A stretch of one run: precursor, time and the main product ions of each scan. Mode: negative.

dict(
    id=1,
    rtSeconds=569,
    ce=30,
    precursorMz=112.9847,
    peakList=[(68.9946, 100), (112.9847, 3)]
)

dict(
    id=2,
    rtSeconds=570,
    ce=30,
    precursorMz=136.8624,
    peakList=[(93.0336, 12), (109.0510, 10), (110.0541, 5), (136.8621, 100)]
)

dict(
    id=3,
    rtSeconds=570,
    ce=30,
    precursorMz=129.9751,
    peakList=[(61.9872, 100)]
)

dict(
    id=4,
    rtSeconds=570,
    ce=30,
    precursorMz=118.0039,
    peakList=[(66.0086, 100), (77.8844, 4), (100.9250, 18), (107.9017, 4)]
)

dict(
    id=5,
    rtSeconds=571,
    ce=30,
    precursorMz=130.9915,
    peakList=[(61.9872, 100)]
)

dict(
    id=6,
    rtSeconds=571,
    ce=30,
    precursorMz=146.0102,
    peakList=[(61.9872, 100)]
)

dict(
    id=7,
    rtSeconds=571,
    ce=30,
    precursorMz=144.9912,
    peakList=[(80.9948, 64), (89.9440, 6), (99.0808, 10), (115.9201, 100), (118.0149, 8), (123.0528, 7), (129.0020, 9)]
)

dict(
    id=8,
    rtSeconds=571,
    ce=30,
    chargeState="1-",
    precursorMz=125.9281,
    peakList=[(53.1632, 5), (70.7120, 5), (89.5019, 6), (125.9282, 100)]
)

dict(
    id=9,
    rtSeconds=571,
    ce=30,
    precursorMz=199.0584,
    peakList=[(61.9872, 100), (136.8623, 6), (153.1900, 5), (162.8390, 66), (164.8359, 66), (164.8877, 7)]
)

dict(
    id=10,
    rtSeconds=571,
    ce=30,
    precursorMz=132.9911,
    peakList=[(63.9914, 3), (68.9946, 100), (112.9848, 40), (115.9201, 13)]
)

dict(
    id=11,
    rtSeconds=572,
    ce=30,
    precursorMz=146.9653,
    peakList=[(61.9872, 100)]
)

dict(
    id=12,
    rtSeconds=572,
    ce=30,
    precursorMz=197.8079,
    peakList=[(61.9871, 8), (103.9754, 3), (160.8416, 38), (162.8389, 100), (164.8924, 2), (197.8080, 51)]
)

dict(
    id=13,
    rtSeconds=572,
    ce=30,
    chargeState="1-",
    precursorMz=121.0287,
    peakList=[(61.9872, 54), (62.2964, 6), (69.8354, 7), (87.8046, 7), (93.0339, 9), (121.0287, 100)]
)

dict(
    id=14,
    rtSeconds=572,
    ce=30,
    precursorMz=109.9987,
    peakList=[(60.6552, 10), (61.2823, 9), (62.7132, 14), (68.0026, 10), (80.0038, 12), (84.5580, 11), (109.9987, 100)]
)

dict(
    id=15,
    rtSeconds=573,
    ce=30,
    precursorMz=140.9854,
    peakList=[(50.6222, 4), (52.2620, 4), (53.1665, 3), (56.6499, 4), (60.6790, 4), (63.4401, 4), (68.9943, 8), (71.3390, 5), (99.9249, 100), (109.9330, 6)]
)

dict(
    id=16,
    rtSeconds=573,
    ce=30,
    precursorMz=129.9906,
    peakList=[(61.9872, 100)]
)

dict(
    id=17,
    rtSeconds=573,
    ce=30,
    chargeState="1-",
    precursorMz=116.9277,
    peakList=[(66.0086, 7), (73.0284, 3), (80.0485, 1), (81.9540, 1), (90.0085, 1), (99.9249, 28), (100.9249, 4), (116.9277, 100)]
)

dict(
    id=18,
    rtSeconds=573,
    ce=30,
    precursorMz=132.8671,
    peakList=[(63.9911, 3), (68.9946, 94), (112.9848, 28), (115.9200, 15), (132.8672, 100)]
)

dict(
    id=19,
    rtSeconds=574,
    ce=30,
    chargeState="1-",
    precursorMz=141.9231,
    peakList=[(76.0297, 3), (99.9248, 100), (100.9251, 6), (109.9330, 8), (141.9235, 3)]
)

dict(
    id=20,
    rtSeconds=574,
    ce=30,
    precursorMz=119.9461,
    peakList=[(52.2245, 3), (60.4947, 3), (61.9872, 100), (62.6117, 3), (66.8570, 3), (78.7230, 3), (91.1616, 3), (116.5195, 3)]
)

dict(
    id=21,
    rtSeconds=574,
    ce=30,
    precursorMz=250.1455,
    peakList=[(68.9942, 10), (78.0445, 7), (93.8902, 7), (112.9848, 19), (164.8865, 8), (164.8982, 11), (250.1455, 100)]
)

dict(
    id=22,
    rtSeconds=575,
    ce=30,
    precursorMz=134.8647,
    peakList=[(65.0131, 3), (99.9248, 15), (134.8649, 100)]
)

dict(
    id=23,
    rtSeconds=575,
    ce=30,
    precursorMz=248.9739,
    peakList=[(112.9852, 20), (164.8972, 29), (215.0333, 18), (248.9736, 100)]
)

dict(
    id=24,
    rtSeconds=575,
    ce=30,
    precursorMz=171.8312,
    peakList=[(61.9871, 7), (134.8647, 100), (136.8621, 95), (154.9467, 27), (164.8083, 7), (164.8958, 6), (164.9416, 7), (171.8319, 10)]
)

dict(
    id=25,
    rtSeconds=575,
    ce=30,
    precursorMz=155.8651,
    peakList=[(57.9745, 100), (85.0033, 26), (89.0233, 6), (102.9634, 4), (108.9899, 6), (155.8650, 51)]
)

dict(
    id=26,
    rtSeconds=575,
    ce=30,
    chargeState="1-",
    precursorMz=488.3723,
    peakList=[(54.0606, 6), (61.9872, 100), (133.0673, 6), (164.8885, 12), (164.9363, 7), (341.3167, 9), (413.1444, 7), (478.7613, 9)]
)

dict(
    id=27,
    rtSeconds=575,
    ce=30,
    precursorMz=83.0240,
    peakList=[(60.9880, 4), (65.1290, 4), (67.7841, 4), (80.3641, 4), (83.0239, 100)]
)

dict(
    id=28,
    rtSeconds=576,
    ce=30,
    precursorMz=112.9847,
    peakList=[(68.9946, 100), (112.9848, 3)]
)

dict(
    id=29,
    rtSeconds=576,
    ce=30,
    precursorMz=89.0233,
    peakList=[(64.5623, 5), (67.4170, 5), (71.8203, 5), (78.1414, 6), (82.9684, 4), (89.0234, 100)]
)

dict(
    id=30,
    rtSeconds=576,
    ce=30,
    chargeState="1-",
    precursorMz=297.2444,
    peakList=[(61.0180, 10), (68.9945, 16), (112.9847, 24), (117.1041, 12), (164.8861, 18), (164.9386, 11), (272.0779, 11), (297.2456, 100)]
)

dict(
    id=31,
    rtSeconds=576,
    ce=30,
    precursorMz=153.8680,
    peakList=[(68.9948, 6), (85.0033, 30), (87.9995, 8), (103.9943, 5), (127.0254, 48), (140.9398, 5), (153.8681, 100)]
)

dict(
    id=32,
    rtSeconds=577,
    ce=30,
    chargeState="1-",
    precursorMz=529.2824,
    peakList=[(116.1449, 62), (124.0287, 62), (131.9644, 61), (164.8913, 100), (178.1392, 58), (334.1021, 70), (341.3076, 68), (422.2262, 70), (431.9729, 86)]
)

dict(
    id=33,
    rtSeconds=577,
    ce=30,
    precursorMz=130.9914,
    peakList=[(61.9871, 100)]
)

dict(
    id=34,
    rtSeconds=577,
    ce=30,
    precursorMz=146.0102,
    peakList=[(61.9872, 100)]
)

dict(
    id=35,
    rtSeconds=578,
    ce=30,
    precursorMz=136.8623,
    peakList=[(61.0832, 6), (63.8862, 5), (66.0082, 10), (70.9452, 6), (93.0336, 27), (99.9249, 8), (109.0515, 10), (136.8623, 100)]
)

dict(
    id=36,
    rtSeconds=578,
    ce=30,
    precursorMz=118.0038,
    peakList=[(56.9492, 3), (64.0361, 4), (66.0086, 100), (66.0889, 4), (70.0702, 3), (97.9309, 4), (100.9249, 10), (118.0044, 15)]
)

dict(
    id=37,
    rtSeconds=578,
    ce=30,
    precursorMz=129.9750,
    peakList=[(61.9872, 100)]
)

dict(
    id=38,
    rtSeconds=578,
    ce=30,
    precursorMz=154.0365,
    peakList=[(85.0033, 95), (87.9991, 50), (127.0254, 100)]
)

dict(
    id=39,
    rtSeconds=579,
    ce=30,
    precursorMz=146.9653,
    peakList=[(61.9872, 100)]
)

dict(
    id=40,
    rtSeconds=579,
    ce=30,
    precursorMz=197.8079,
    peakList=[(61.9870, 10), (160.8418, 38), (162.8387, 100), (164.8870, 4), (197.8082, 39)]
)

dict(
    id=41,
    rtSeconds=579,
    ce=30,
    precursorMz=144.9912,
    peakList=[(76.9286, 9), (80.9946, 65), (99.0807, 11), (115.9198, 100), (116.9275, 11)]
)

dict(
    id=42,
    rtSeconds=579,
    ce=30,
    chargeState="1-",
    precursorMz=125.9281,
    peakList=[(55.3473, 5), (56.1954, 5), (57.5944, 5), (95.5250, 5), (125.9282, 100)]
)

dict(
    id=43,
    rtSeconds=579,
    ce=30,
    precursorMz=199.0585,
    peakList=[(61.9872, 100), (162.8389, 53), (164.8358, 36), (164.8776, 5)]
)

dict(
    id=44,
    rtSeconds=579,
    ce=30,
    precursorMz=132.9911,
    peakList=[(68.9946, 100), (72.0430, 2), (106.0403, 3), (112.9848, 39), (115.9201, 16)]
)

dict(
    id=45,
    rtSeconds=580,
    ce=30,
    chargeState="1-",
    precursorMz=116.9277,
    peakList=[(66.0086, 7), (66.8914, 1), (73.0283, 2), (90.0087, 1), (99.9249, 25), (100.9248, 3), (112.0527, 1), (116.9278, 100)]
)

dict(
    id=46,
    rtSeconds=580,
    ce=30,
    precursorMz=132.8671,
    peakList=[(68.9946, 100), (112.9849, 29), (115.0028, 3), (115.9199, 13), (132.8672, 95)]
)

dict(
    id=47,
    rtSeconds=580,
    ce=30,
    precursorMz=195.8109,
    peakList=[(134.8644, 3), (160.8416, 100), (195.8109, 34)]
)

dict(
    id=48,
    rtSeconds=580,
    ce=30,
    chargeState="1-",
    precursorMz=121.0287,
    peakList=[(53.1545, 8), (59.6236, 6), (60.1146, 6), (61.3437, 6), (61.9872, 46), (69.8476, 6), (79.3023, 6), (89.6561, 7), (104.7577, 7), (121.0288, 100)]
)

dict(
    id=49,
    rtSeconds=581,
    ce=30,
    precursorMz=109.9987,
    peakList=[(58.4166, 8), (58.6378, 8), (63.2436, 9), (67.0567, 9), (68.7170, 9), (82.9101, 9), (84.1239, 8), (90.2848, 10), (109.9985, 100)]
)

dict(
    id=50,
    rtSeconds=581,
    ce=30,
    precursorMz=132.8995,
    peakList=[(61.9869, 2), (68.9946, 100), (112.9848, 34), (115.0030, 3), (115.9197, 9), (132.8996, 25)]
)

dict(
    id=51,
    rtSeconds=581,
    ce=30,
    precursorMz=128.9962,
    peakList=[(58.9888, 4), (61.9872, 100), (80.9947, 18), (83.0495, 6), (85.0285, 21), (111.0445, 4)]
)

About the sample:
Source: Homo sapiens
Instrument: Thermo Q Exactive Orbitrap
Preparation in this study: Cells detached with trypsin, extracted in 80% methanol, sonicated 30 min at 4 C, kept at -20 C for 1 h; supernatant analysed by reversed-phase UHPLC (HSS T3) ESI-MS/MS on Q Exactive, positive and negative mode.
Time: 24 h
Method: negative mode, reversed phase
Strain: T24 bladder cancer cell line
Treatment: normoxia (control)
Material: cultured cells
Data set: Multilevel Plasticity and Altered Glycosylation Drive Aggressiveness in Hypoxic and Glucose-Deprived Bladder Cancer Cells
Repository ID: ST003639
